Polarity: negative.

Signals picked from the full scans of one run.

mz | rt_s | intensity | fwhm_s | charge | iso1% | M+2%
112.988 | 880 | 1.7e1 | 7 | - | - | -
467.349 | 880 | 1.2e1 | 4 | - | - | -
409.239 | 880 | 1.1e1 | 4 | - | - | -
208.828 | 881 | 2.3e1 | 5 | - | - | -
326.766 | 881 | 1.1e1 | 4 | - | - | -
178.868 | 882 | 1.7e1 | 3 | - | - | -
114.937 | 882 | 1.7e1 | 8 | - | - | -
698.463 | 882 | 9.8e0 | 5 | - | - | -
162.837 | 882 | 1.7e1 | 6 | - | - | -
325.185 | 883 | 3.3e1 | 6 | - | - | -
263.163 | 883 | 3.5e1 | 7 | - | - | -
208.825 | 883 | 1.6e1 | 6 | - | - | -
134.893 | 884 | 6.1e1 | 8 | - | - | -
411.246 | 884 | 8.1e0 | 7 | - | - | -
451.328 | 884 | 2.5e1 | 4 | - | - | -
492.111 | 884 | 1.5e1 | 4 | - | - | -
453.319 | 884 | 9.1e0 | 5 | - | - | -
405.264 | 885 | 7.2e1 | 8 | - | - | -
481.330 | 885 | 2.7e1 | 8 | - | - | -
210.821 | 885 | 1.2e1 | 4 | - | - | -
671.484 | 885 | 8.1e0 | 5 | - | - | -
326.199 | 885 | 9.1e0 | 4 | - | - | -
406.282 | 886 | 1.6e1 | 3 | - | - | -
180.859 | 886 | 1.6e1 | 9 | - | - | -
168.837 | 886 | 7.2e1 | 38 | - | - | -
467.331 | 886 | 1.9e1 | 4 | - | - | -
485.279 | 887 | 4.4e1 | 9 | - | - | -
138.873 | 887 | 1.7e1 | 4 | - | - | -
669.509 | 887 | 1.9e1 | 4 | - | - | -
263.167 | 888 | 4.2e1 | 4 | - | - | -
494.109 | 888 | 2.4e1 | 9 | - | - | -
197.859 | 888 | 9.1e0 | 3 | - | - | -
429.295 | 888 | 8.1e0 | 5 | - | - | -
698.509 | 889 | 9.1e0 | 2 | - | - | -
136.885 | 890 | 5.1e1 | 5 | - | - | -
174.828 | 890 | 3.5e1 | 5 | - | - | -
180.863 | 890 | 2.1e1 | 9 | - | - | -
117.925 | 891 | 3.6e1 | 6 | - | - | -
160.839 | 891 | 1.9e1 | 6 | - | - | -
101.932 | 891 | 1.7e1 | 14 | - | - | -
